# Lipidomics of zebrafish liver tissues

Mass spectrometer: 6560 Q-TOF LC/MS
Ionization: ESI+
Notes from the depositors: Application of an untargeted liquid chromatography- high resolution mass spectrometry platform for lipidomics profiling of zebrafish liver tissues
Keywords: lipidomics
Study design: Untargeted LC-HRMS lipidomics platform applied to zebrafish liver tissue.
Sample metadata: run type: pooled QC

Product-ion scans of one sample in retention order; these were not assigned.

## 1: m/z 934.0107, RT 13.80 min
> 60 %: [268.9976]
25–60 %: [186.9955,388.3885,392.9864,448.9748,515.0040,557.0000]
5–25 %: [244.9534,270.0047,433.0027,465.0651,474.9926,515.9984,532.9497,614.9479,639.0043,721.0007,736.9832,787.0316,851.6952,852.5483,884.9948]

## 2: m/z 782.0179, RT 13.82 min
> 60 %: [268.9984]
25–60 %: [228.9833,392.9907,433.0049,474.9925]
5–25 %: [104.9918,186.9958,270.0031,350.9998,434.0060,515.0079,516.0101,556.9979,639.0004,721.0035]
≤ 5 %: [640.0039]

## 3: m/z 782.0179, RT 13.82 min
> 60 %: [269.0000,433.0049,515.0085,721.0012]
25–60 %: [392.9894,556.9930,639.0013]
5–25 %: [186.9979,228.9837,351.0004,434.0069,474.9930,475.9940,516.0109,557.9916,597.0094,639.9994,679.0116,722.0065,761.0074]
≤ 5 %: [680.0148]

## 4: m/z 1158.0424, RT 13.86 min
> 60 %: [268.9951,515.0067,720.9996]
25–60 %: [433.0082,556.9960,679.0104,761.0188,843.0276,925.0208,967.0092]
5–25 %: [186.9924,597.0066,762.9887,844.0155,913.9338,916.0674,926.0237,949.0027,968.9749,1008.0276,1049.0106,1117.9685]

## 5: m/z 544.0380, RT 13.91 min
> 60 %: [135.0034,186.9961,228.9827,268.9997]
25–60 %: [134.0180,244.9532,299.0063,299.1120]
5–25 %: [104.9913,216.0199,313.1240,326.9481,327.9417,328.9305,408.9504,408.9849,430.9265,513.9373]
≤ 5 %: [383.1998]

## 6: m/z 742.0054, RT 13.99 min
> 60 %: [268.9983,432.9996,474.9921]
25–60 %: [186.9973,228.9826,271.0060,392.9919,434.0081,476.9647,515.0087,556.9943,599.9866,640.9728,680.9900]
5–25 %: [371.0651,475.9992,497.2149,516.9837,598.0189,598.9681,639.9954,681.8917]

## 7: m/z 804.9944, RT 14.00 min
> 60 %: [392.9886,394.9612,476.9633]
25–60 %: [270.0009,394.9901,436.0018,558.9687,559.9644]
5–25 %: [104.9901,230.9852,268.9947,271.0068,434.9753,474.9868,475.9957,515.0098,516.0463,618.9143,620.7858,640.9713,709.8683,724.9462]

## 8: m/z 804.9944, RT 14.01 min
> 60 %: [640.9710]
25–60 %: [228.9811,268.9956,476.9952,722.9718]
5–25 %: [270.0005,350.9959,351.9989,366.9714,392.9877,394.0011,394.9598,394.9943,433.0047,434.9841,474.9879,515.0391,556.9899,559.0072,598.9745,626.9599,681.9868]
